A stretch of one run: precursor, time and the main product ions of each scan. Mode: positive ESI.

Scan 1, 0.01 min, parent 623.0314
# M/Z, norm. int.
623.0318, 100.0
558.0153, 29.0
540.0043, 89.8
477.9860, 34.3
475.9896, 19.1
455.9840, 17.8
415.9666, 12.3
413.9706, 11.7
393.9639, 19.7
331.9443, 10.9

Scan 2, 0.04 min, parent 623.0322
# M/Z, norm. int.
623.0317, 100.0
558.0149, 30.7
540.0046, 90.6
477.9860, 35.7
475.9904, 20.2
455.9837, 19.1
415.9670, 12.5
413.9719, 11.9
393.9641, 21.7
331.9448, 11.8

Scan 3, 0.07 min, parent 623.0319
# M/Z, norm. int.
623.0321, 100.0
558.0153, 29.0
540.0040, 89.2
477.9862, 33.3
475.9903, 20.4
455.9827, 18.3
415.9671, 13.3
413.9713, 14.8
393.9638, 19.2
331.9442, 12.0

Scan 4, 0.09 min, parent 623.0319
# M/Z, norm. int.
623.0319, 100.0
558.0156, 30.6
540.0040, 86.0
477.9857, 34.6
475.9906, 19.3
455.9835, 18.4
415.9673, 13.3
413.9709, 12.6
393.9645, 21.3
331.9443, 10.9

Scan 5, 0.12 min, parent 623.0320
# M/Z, norm. int.
623.0317, 100.0
558.0156, 31.4
541.0067, 10.5
540.0042, 87.0
477.9855, 33.6
475.9899, 18.9
455.9823, 16.7
415.9663, 13.9
413.9714, 11.5
393.9644, 19.7

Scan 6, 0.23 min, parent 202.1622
# M/Z, norm. int.
202.1616, 36.0
146.0954, 3.3
123.0908, 5.0
116.0608, 7.4
115.0645, 9.7
102.0624, 100.0
85.0340, 16.3
84.0483, 22.0
81.0377, 5.6

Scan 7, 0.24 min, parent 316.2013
# M/Z, norm. int.
316.2018, 39.5
216.1061, 70.4
176.0707, 12.4
159.0433, 28.0
128.0818, 10.2
123.0907, 36.4
115.0114, 15.7
102.0624, 100.0
84.0490, 11.7
81.0375, 9.0

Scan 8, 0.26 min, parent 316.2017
# M/Z, norm. int.
316.2013, 27.5
216.1064, 51.9
176.0714, 10.0
159.0432, 24.2
128.0815, 8.5
123.0907, 31.3
115.0115, 17.0
102.0624, 100.0
84.0489, 10.3
81.0381, 8.7

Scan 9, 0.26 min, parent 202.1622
# M/Z, norm. int.
202.1621, 24.8
123.0910, 9.0
103.0660, 9.7
102.0624, 100.0
85.0329, 21.1
84.0482, 22.8
72.0480, 3.4

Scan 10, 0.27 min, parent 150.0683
# M/Z, norm. int.
150.0681, 100.0
139.0379, 5.3
132.0544, 6.5
122.0336, 20.4
109.0578, 6.0
108.0525, 61.5
107.0447, 40.7
106.0367, 42.8
93.0272, 4.2
92.0180, 4.4

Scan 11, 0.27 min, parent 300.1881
# M/Z, norm. int.
245.1352, 12.5
216.1060, 100.0
202.0893, 93.4
193.1200, 33.4
159.0424, 46.7
145.0258, 21.6
143.0694, 22.1
123.0906, 61.1
115.0117, 13.1
102.0624, 80.4

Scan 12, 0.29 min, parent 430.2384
# M/Z, norm. int.
430.2381, 7.1
242.1241, 6.7
217.1096, 12.4
216.1063, 100.0
176.0713, 3.4
159.0432, 33.4
123.0905, 14.3
115.0119, 12.6
102.0622, 7.1
99.0147, 5.2

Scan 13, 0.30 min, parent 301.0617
# M/Z, norm. int.
301.0626, 81.6
216.1055, 61.8
202.0893, 99.1
159.0422, 48.0
145.0263, 58.5
123.0901, 84.5
115.0119, 26.9
102.0622, 100.0
99.0146, 36.7
84.0493, 26.6

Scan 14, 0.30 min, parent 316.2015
# M/Z, norm. int.
316.2018, 27.6
216.1074, 38.3
176.0732, 9.7
171.0789, 10.3
159.0425, 14.6
128.0806, 17.2
123.0913, 30.4
115.0100, 9.3
103.0651, 11.0
102.0627, 100.0

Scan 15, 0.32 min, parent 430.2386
# M/Z, norm. int.
430.2420, 8.5
217.1064, 11.8
216.1060, 100.0
159.0437, 33.0
155.9885, 8.0
143.0692, 16.1
123.0918, 20.6
115.0119, 19.6
102.0626, 7.8
99.0140, 8.4

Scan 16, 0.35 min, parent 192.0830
# M/Z, norm. int.
192.0829, 100.0
181.0541, 22.1
164.0490, 9.4
151.0019, 7.6
150.0681, 56.3
149.0605, 8.1
134.0358, 33.4
108.0522, 19.3
107.0439, 8.3
106.0367, 8.3

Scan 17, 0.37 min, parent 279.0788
# M/Z, norm. int.
279.0813, 9.3
213.0961, 20.3
204.0262, 56.0
186.0140, 27.1
155.9892, 41.5
124.0608, 100.0
122.0443, 6.5
109.0202, 6.4
108.0162, 64.9
92.0192, 19.1

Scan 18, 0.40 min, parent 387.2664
# M/Z, norm. int.
206.1162, 10.4
205.1132, 100.0
178.1002, 21.6

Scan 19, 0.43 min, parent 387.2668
# M/Z, norm. int.
214.0797, 13.3
206.1162, 13.7
205.1135, 100.0
200.1008, 5.5
199.0887, 3.9
198.0840, 15.1
178.1007, 22.9

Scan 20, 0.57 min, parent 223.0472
# M/Z, norm. int.
210.9919, 6.7
209.9949, 15.9
208.9941, 100.0
208.0155, 14.6
207.0147, 67.4
192.9795, 6.6
191.9819, 10.2
190.9824, 63.8
169.0135, 8.1
73.0134, 5.2

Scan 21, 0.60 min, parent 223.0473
# M/Z, norm. int.
210.9913, 9.0
209.9947, 19.7
208.9941, 100.0
208.0150, 11.5
207.0150, 59.7
196.9556, 5.5
192.9797, 6.7
191.9835, 10.7
190.9818, 71.7
169.0136, 8.9

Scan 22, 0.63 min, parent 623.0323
# M/Z, norm. int.
623.0316, 100.0
558.0152, 27.4
540.0038, 83.0
477.9859, 34.3
475.9899, 18.4
455.9829, 16.3
415.9668, 12.2
413.9709, 13.9
393.9637, 19.7
331.9447, 9.6

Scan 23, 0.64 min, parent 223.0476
# M/Z, norm. int.
210.1078, 11.4
209.9954, 14.2
208.9943, 100.0
208.0159, 11.9
207.0149, 81.8
196.9567, 6.7
192.9829, 6.0
191.9808, 7.0
190.9819, 53.6
169.0144, 14.4

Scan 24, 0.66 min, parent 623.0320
# M/Z, norm. int.
623.0321, 100.0
558.0159, 29.5
540.0044, 88.7
477.9857, 33.8
475.9908, 20.1
455.9832, 19.1
415.9665, 12.7
413.9717, 13.1
393.9651, 22.7
331.9442, 11.8

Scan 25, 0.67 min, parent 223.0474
# M/Z, norm. int.
209.9936, 21.6
208.9946, 100.0
208.0155, 9.9
207.0152, 95.5
191.9870, 9.7
190.9819, 84.5
177.0710, 15.8
169.0154, 16.4
105.0413, 12.0
73.0123, 9.3

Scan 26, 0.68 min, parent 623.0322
# M/Z, norm. int.
623.0320, 100.0
558.0154, 28.6
541.0066, 10.1
540.0039, 86.1
477.9854, 32.7
475.9895, 20.0
455.9838, 16.7
415.9665, 11.8
413.9712, 13.2
393.9640, 19.8

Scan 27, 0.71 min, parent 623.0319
# M/Z, norm. int.
623.0315, 100.0
558.0149, 31.2
540.0043, 89.9
477.9858, 35.9
475.9904, 20.6
455.9835, 18.7
415.9677, 12.7
413.9720, 13.7
393.9642, 20.7
331.9449, 11.4

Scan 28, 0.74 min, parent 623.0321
# M/Z, norm. int.
623.0317, 100.0
558.0161, 28.6
540.0045, 85.3
477.9861, 32.4
475.9904, 20.7
455.9837, 20.6
415.9669, 11.9
413.9714, 11.7
393.9647, 20.7
331.9453, 10.8

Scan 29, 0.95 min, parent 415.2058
# M/Z, norm. int.
135.0556, 14.4
120.0621, 10.6
119.0588, 100.0
107.0574, 9.6
91.0238, 3.7

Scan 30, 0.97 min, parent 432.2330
# M/Z, norm. int.
153.0071, 3.4
147.0412, 3.9
136.0582, 7.1
135.0559, 61.1
133.0398, 5.7
129.0291, 4.9
120.0624, 9.9
119.0588, 100.0
107.0570, 27.5
91.0236, 3.6

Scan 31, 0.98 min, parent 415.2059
# M/Z, norm. int.
135.0558, 12.9
120.0624, 10.7
119.0589, 100.0
107.0574, 10.7
91.0239, 4.4

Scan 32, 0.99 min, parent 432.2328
# M/Z, norm. int.
139.9988, 3.1
136.0587, 4.5
135.0558, 73.9
133.0398, 4.5
129.0289, 5.9
120.0628, 8.6
119.0590, 100.0
111.0162, 3.7
107.0575, 35.9
91.0238, 3.9

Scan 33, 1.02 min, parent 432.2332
# M/Z, norm. int.
136.0592, 13.0
135.0558, 62.5
129.0291, 5.2
120.0623, 12.8
119.0590, 100.0
107.0571, 24.0
91.0230, 3.5

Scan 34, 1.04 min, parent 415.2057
# M/Z, norm. int.
135.0558, 13.7
120.0624, 10.6
119.0587, 100.0
107.0571, 8.9
91.0233, 4.4

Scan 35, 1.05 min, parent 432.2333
# M/Z, norm. int.
303.1102, 6.1
145.0750, 3.8
136.0607, 5.3
135.0557, 70.9
129.0300, 7.6
120.0634, 11.7
119.0583, 100.0
111.0170, 6.4
107.0584, 17.8
83.0178, 4.7

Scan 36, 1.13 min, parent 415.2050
# M/Z, norm. int.
413.2555, 10.6
320.8942, 4.8
301.1316, 6.6
135.0561, 14.4
133.0398, 8.2
120.0632, 12.4
119.0585, 100.0
107.0575, 14.8
91.0260, 5.9

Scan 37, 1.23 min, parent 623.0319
# M/Z, norm. int.
623.0313, 100.0
558.0156, 28.7
541.0076, 10.9
540.0039, 88.4
477.9856, 35.8
475.9896, 20.3
455.9829, 17.4
415.9669, 13.5
413.9711, 15.5
393.9637, 20.4

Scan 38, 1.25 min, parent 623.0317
# M/Z, norm. int.
623.0313, 100.0
558.0146, 29.2
540.0040, 88.3
477.9855, 33.8
475.9896, 20.8
455.9824, 17.3
415.9666, 12.6
413.9708, 13.4
393.9648, 20.6
331.9438, 10.8

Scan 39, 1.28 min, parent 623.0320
# M/Z, norm. int.
623.0317, 100.0
558.0157, 32.3
540.0040, 89.9
477.9859, 38.2
475.9904, 19.2
455.9832, 19.7
415.9670, 13.2
413.9709, 14.4
393.9641, 23.6
331.9449, 11.4

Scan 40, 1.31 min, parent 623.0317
# M/Z, norm. int.
623.0320, 100.0
558.0154, 30.2
540.0043, 91.9
477.9857, 35.0
475.9905, 21.9
455.9836, 19.1
415.9662, 12.5
413.9713, 13.5
393.9640, 21.5
331.9447, 11.4

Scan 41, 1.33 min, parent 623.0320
# M/Z, norm. int.
623.0318, 100.0
558.0145, 31.5
540.0037, 94.3
477.9854, 36.9
475.9901, 23.4
455.9828, 18.8
415.9663, 13.5
413.9707, 13.7
393.9641, 22.0
331.9436, 11.3

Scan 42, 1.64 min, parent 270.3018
# M/Z, norm. int.
270.3029, 100.0
159.1739, 3.8
158.1685, 31.8
148.0625, 3.7

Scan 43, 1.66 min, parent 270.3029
# M/Z, norm. int.
270.3034, 100.0
186.9241, 3.2
159.1730, 5.2
158.1688, 32.9
130.9765, 3.4
121.0743, 2.9

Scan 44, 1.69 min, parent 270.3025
# M/Z, norm. int.
270.3022, 100.0
159.1721, 8.5
158.1674, 42.0
133.0390, 5.4

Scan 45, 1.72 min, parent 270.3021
# M/Z, norm. int.
270.3029, 100.0
158.1675, 50.2
156.1513, 5.5
143.0455, 5.1

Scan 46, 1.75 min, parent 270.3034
# M/Z, norm. int.
270.3022, 100.0
158.1685, 29.6
156.1502, 3.9
133.0419, 3.5
105.0414, 3.4
84.9269, 3.5

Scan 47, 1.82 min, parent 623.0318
# M/Z, norm. int.
623.0319, 100.0
558.0162, 29.0
541.0068, 10.6
540.0046, 84.7
477.9861, 33.7
475.9902, 18.1
455.9839, 16.7
415.9680, 10.8
413.9713, 12.5
393.9641, 20.3

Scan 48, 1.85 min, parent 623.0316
# M/Z, norm. int.
623.0318, 100.0
558.0151, 29.4
540.0043, 86.4
477.9857, 34.4
475.9894, 22.2
455.9833, 18.0
415.9669, 13.6
413.9711, 12.3
393.9638, 20.6
331.9445, 11.2

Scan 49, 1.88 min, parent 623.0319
# M/Z, norm. int.
623.0314, 100.0
558.0148, 28.0
540.0034, 86.0
477.9852, 33.6
475.9908, 18.8
455.9832, 17.7
415.9661, 11.5
413.9705, 12.2
393.9636, 20.9
331.9440, 10.3

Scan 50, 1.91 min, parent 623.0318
# M/Z, norm. int.
623.0319, 100.0
558.0156, 27.8
540.0039, 86.2
477.9856, 31.6
475.9898, 20.2
455.9829, 18.2
415.9666, 12.4
413.9705, 12.2
393.9641, 17.6
331.9449, 9.4

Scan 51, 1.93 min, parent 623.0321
# M/Z, norm. int.
623.0316, 100.0
558.0148, 27.6
540.0043, 89.9
477.9858, 36.1
475.9901, 19.1
455.9829, 16.7
415.9671, 12.4
413.9711, 14.8
393.9641, 19.3
331.9441, 12.2

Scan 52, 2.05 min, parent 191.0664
# M/Z, norm. int.
191.0641, 77.1
189.0508, 100.0
176.0398, 4.7
165.0491, 25.5
141.0484, 5.5
90.8720, 6.4

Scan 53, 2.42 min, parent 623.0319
# M/Z, norm. int.
623.0320, 100.0
558.0154, 31.0
540.0046, 92.1
477.9863, 33.3
475.9903, 21.9
455.9836, 17.5
415.9668, 13.6
413.9715, 14.4
393.9642, 21.2
331.9445, 10.9

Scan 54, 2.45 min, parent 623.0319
# M/Z, norm. int.
623.0315, 100.0
558.0150, 28.7
540.0043, 87.7
477.9857, 36.0
475.9897, 19.5
455.9835, 16.9
415.9669, 13.1
413.9708, 12.1
393.9644, 18.8
331.9442, 10.6

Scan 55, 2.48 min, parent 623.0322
# M/Z, norm. int.
623.0319, 100.0
558.0146, 28.8
540.0045, 86.6
477.9860, 33.6
475.9901, 20.0
455.9833, 18.4
415.9661, 11.9
413.9707, 13.7
393.9641, 20.4
331.9435, 10.8

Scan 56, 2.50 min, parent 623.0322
# M/Z, norm. int.
623.0319, 100.0
558.0154, 27.1
540.0040, 84.7
477.9858, 34.1
475.9897, 19.9
455.9839, 17.2
415.9668, 11.9
413.9717, 12.0
393.9642, 18.1
331.9441, 10.4

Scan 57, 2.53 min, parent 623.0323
# M/Z, norm. int.
623.0316, 100.0
558.0159, 32.2
540.0047, 87.3
477.9858, 32.6
475.9902, 20.7
455.9835, 17.5
415.9667, 12.6
413.9710, 12.8
393.9643, 21.3
331.9442, 10.7

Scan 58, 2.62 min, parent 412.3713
# M/Z, norm. int.
412.3727, 74.0
356.3077, 8.9
313.2839, 23.9
312.2802, 97.0
272.2488, 11.6
256.2236, 21.9
255.2182, 100.0
128.0834, 6.3
102.0621, 8.3
85.0324, 9.3

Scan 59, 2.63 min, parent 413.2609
# M/Z, norm. int.
413.2605, 8.8
313.2814, 21.3
312.2791, 100.0
272.2458, 17.7
256.2204, 11.7
255.2190, 40.4
188.9958, 3.1
102.0603, 6.0

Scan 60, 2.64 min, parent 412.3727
# M/Z, norm. int.
412.3740, 38.8
313.2829, 16.5
312.2797, 100.0
273.2519, 3.6
272.2460, 10.6
256.2220, 16.0
255.2187, 72.6
123.0903, 3.9
102.0615, 14.9

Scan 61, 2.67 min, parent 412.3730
# M/Z, norm. int.
412.3700, 39.4
313.2836, 19.6
312.2785, 100.0
301.1273, 4.3
272.2464, 19.2
256.2225, 14.9
255.2180, 84.6
102.0619, 23.7
85.0333, 5.2
84.0487, 4.0

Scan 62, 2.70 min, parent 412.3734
# M/Z, norm. int.
412.3730, 35.8
356.3069, 3.9
313.2832, 16.5
312.2788, 100.0
272.2459, 26.3
255.2188, 85.5
130.9763, 4.3
102.0635, 12.6

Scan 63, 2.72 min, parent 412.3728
# M/Z, norm. int.
412.3723, 37.9
313.2827, 18.2
312.2790, 100.0
298.2574, 3.3
273.2466, 3.1
272.2449, 16.0
256.2211, 8.5
255.2178, 85.0
119.0599, 6.0
102.0618, 9.7

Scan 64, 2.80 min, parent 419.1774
# M/Z, norm. int.
419.1783, 100.0
321.1289, 10.7
285.0940, 5.5
221.0395, 11.5
146.9602, 9.2
130.9743, 7.1
114.1004, 5.6

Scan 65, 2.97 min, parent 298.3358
# M/Z, norm. int.
298.3357, 100.0
275.1417, 1.4
254.2733, 1.1
187.2060, 1.8
186.2020, 14.2
184.1851, 1.6
158.1684, 13.6
71.0515, 1.1

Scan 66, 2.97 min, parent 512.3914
# M/Z, norm. int.
512.3888, 22.3
314.2865, 4.3
313.2840, 6.7
312.2798, 100.0
272.2473, 4.9
256.2225, 10.8
255.2191, 46.6
128.0813, 4.8
123.0914, 21.4
102.0623, 8.8

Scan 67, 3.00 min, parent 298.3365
# M/Z, norm. int.
298.3353, 100.0
284.0102, 1.4
275.1346, 1.5
186.2015, 16.7
184.1867, 1.2
158.1686, 16.9
156.1520, 1.9

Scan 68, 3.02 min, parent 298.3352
# M/Z, norm. int.
298.3355, 100.0
275.1361, 1.8
187.2118, 2.1
186.2021, 19.5
159.1753, 4.3
158.1693, 16.9
156.1532, 4.1
91.0223, 1.9
81.0383, 2.6

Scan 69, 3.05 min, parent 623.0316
# M/Z, norm. int.
623.0313, 100.0
558.0154, 30.3
540.0043, 83.2
477.9854, 32.3
475.9900, 19.4
455.9833, 16.4
415.9664, 11.8
413.9714, 13.0
393.9640, 20.0
331.9449, 10.0

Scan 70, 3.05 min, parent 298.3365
# M/Z, norm. int.
298.3348, 100.0
275.1381, 1.9
187.2085, 1.7
186.2038, 17.2
184.1862, 2.3
159.1720, 3.5
158.1675, 11.9
123.0529, 1.9
95.0563, 1.7

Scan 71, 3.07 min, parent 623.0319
# M/Z, norm. int.
623.0319, 100.0
558.0143, 28.9
541.0068, 10.4
540.0040, 91.6
477.9861, 35.8
475.9905, 20.1
455.9838, 18.2
415.9659, 12.3
413.9716, 13.8
393.9640, 21.8

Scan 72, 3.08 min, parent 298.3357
# M/Z, norm. int.
298.3352, 100.0
187.2090, 1.9
186.2029, 16.7
184.1860, 3.3
159.1707, 2.5
158.1684, 19.1
156.1529, 2.8

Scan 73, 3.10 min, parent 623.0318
# M/Z, norm. int.
623.0314, 100.0
558.0148, 27.7
540.0043, 85.0
477.9856, 31.9
475.9896, 19.2
455.9832, 17.9
415.9666, 12.1
413.9710, 12.0
393.9641, 18.6
331.9446, 9.4

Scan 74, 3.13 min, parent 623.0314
# M/Z, norm. int.
623.0315, 100.0
558.0148, 29.2
541.0073, 10.5
540.0043, 89.0
477.9856, 33.8
475.9904, 18.9
455.9833, 17.8
415.9672, 12.3
413.9716, 11.0
393.9644, 20.0

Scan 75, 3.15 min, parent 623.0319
# M/Z, norm. int.
623.0323, 100.0
558.0151, 32.3
540.0045, 87.9
477.9859, 35.3
475.9898, 21.2
455.9843, 17.3
415.9674, 14.5
413.9713, 13.2
393.9645, 22.8
331.9453, 10.7

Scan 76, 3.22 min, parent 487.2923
# M/Z, norm. int.
432.2327, 5.1
431.2314, 10.4
377.1747, 3.8
376.1695, 20.5
375.1648, 100.0
320.1004, 7.0
319.0990, 58.1
264.0359, 5.5
263.0332, 36.0

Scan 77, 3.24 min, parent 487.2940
# M/Z, norm. int.
432.2320, 3.9
431.2290, 10.7
376.1674, 27.1
375.1646, 100.0
320.1027, 15.9
319.0997, 76.0
264.0374, 6.6
263.0335, 43.5

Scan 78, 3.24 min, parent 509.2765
# M/Z, norm. int.
509.2758, 100.0
454.2155, 2.9
453.2120, 10.3

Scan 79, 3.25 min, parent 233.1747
# M/Z, norm. int.
233.1752, 94.0
218.1452, 13.3
217.1415, 100.0
201.1105, 6.1
161.0746, 14.8
147.0592, 5.6
135.0936, 5.1
133.0771, 19.7
133.0441, 8.0
119.0580, 7.9

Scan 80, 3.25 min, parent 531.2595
# M/Z, norm. int.
531.2594, 100.0
432.2298, 1.8
431.2306, 4.8
394.1777, 0.9
377.1744, 0.9
376.1680, 4.5
375.1639, 19.0
320.0995, 2.6
319.0989, 6.4
263.0342, 2.0

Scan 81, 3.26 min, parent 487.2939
# M/Z, norm. int.
432.2317, 3.2
431.2292, 10.4
377.1705, 3.4
376.1680, 25.9
375.1645, 100.0
320.1028, 14.5
319.0996, 81.3
264.0370, 6.8
263.0333, 48.1

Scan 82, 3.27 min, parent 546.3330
# M/Z, norm. int.
509.2746, 12.6
488.2981, 3.1
487.2935, 10.9
432.2334, 8.6
431.2293, 34.3
376.1683, 23.5
375.1644, 100.0
320.1029, 6.8
319.0995, 33.1
263.0339, 7.0

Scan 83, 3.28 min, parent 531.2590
# M/Z, norm. int.
531.2592, 100.0
487.2958, 0.9
432.2292, 1.5
431.2275, 4.8
376.1673, 4.5
375.1640, 18.0
337.1122, 0.6
320.0965, 1.0
319.0985, 8.9
263.0331, 1.7

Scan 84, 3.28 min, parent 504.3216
# M/Z, norm. int.
488.2949, 3.6
487.2931, 9.6
453.2099, 10.4
432.2309, 9.5
431.2291, 29.8
376.1678, 24.1
375.1646, 100.0
320.1030, 9.1
319.0989, 38.4
263.0327, 9.4

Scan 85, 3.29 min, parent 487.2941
# M/Z, norm. int.
432.2330, 3.2
431.2293, 10.2
377.1698, 3.1
376.1680, 24.9
375.1643, 100.0
320.1025, 15.6
319.0993, 79.1
264.0365, 7.1
263.0333, 46.2

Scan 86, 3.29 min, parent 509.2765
# M/Z, norm. int.
509.2762, 100.0
454.2160, 3.3
453.2120, 10.3
397.1505, 0.7
377.1693, 0.8

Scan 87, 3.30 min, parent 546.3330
# M/Z, norm. int.
509.2769, 11.3
488.2968, 3.9
487.2935, 11.1
432.2336, 8.9
431.2295, 32.2
376.1683, 24.1
375.1648, 100.0
320.1024, 6.6
319.0998, 31.5
263.0326, 7.0

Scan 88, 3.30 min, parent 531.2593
# M/Z, norm. int.
531.2591, 100.0
487.2954, 1.0
432.2336, 2.3
431.2269, 4.3
377.1704, 0.7
376.1663, 6.4
375.1642, 17.6
320.1029, 1.5
319.0993, 6.2
263.0335, 1.7

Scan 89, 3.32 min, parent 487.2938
# M/Z, norm. int.
432.2318, 3.1
431.2296, 10.1
377.1711, 3.5
376.1682, 24.9
375.1644, 100.0
320.1027, 15.0
319.0994, 77.7
264.0369, 7.9
263.0332, 44.9

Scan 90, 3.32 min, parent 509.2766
# M/Z, norm. int.
509.2764, 100.0
455.2275, 0.6
454.2163, 2.4
453.2116, 12.3
397.1465, 0.7

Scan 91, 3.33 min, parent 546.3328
# M/Z, norm. int.
509.2760, 12.6
487.2941, 9.9
432.2317, 8.5
431.2297, 30.6
377.1730, 3.3
376.1686, 21.8
375.1648, 100.0
320.1034, 6.7
319.0995, 31.6
263.0328, 6.7

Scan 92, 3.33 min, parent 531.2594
# M/Z, norm. int.
531.2592, 100.0
487.2907, 1.1
432.2334, 1.2
431.2291, 5.3
377.1807, 0.8
376.1681, 4.1
375.1639, 15.6
320.1069, 1.4
319.0999, 6.6
263.0348, 1.8

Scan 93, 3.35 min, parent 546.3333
# M/Z, norm. int.
509.2771, 12.8
488.2973, 3.6
487.2916, 6.9
432.2319, 7.2
431.2300, 32.0
376.1679, 22.7
375.1644, 100.0
320.1034, 5.8
319.1000, 31.4
263.0338, 6.9

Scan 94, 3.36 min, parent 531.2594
# M/Z, norm. int.
531.2589, 100.0
487.2893, 0.7
432.2324, 2.1
431.2296, 5.9
376.1678, 5.2
375.1638, 13.3
319.0972, 5.7
263.0340, 1.9
139.0526, 0.9

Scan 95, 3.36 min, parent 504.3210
# M/Z, norm. int.
488.2982, 4.8
487.2921, 9.2
453.2121, 10.9
432.2328, 8.6
431.2275, 28.9
377.1666, 5.0
376.1660, 19.1
375.1647, 100.0
319.0985, 34.4
263.0351, 12.1

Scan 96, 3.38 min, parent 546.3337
# M/Z, norm. int.
509.2766, 13.2
487.2948, 6.8
432.2311, 7.6
431.2289, 31.5
393.1775, 3.2
376.1676, 22.2
375.1655, 100.0
320.1031, 6.4
319.0993, 31.3
263.0334, 8.8

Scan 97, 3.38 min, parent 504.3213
# M/Z, norm. int.
487.2946, 13.3
453.2096, 8.8
432.2327, 8.2
431.2297, 28.0
377.1726, 3.3
376.1690, 25.1
375.1639, 100.0
320.1011, 9.0
319.0994, 33.2
263.0334, 8.9

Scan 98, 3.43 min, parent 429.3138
# M/Z, norm. int.
429.3132, 100.0
375.1643, 10.2
324.3214, 5.4
319.1026, 6.1
263.0327, 7.4

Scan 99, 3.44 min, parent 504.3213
# M/Z, norm. int.
488.3003, 5.7
487.2950, 8.3
453.2129, 14.0
432.2294, 8.4
431.2260, 27.3
376.1681, 27.8
375.1642, 100.0
320.1053, 10.5
319.0992, 37.6
263.0337, 11.4

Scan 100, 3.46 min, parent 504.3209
# M/Z, norm. int.
487.2936, 6.3
453.2127, 9.7
432.2305, 6.2
431.2289, 28.0
393.1798, 3.7
376.1679, 22.5
375.1643, 100.0
320.1045, 6.4
319.1006, 30.8
263.0305, 9.5

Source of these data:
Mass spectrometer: impact HD
Run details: run type: blank
Study: Moorena bouillonii extracts
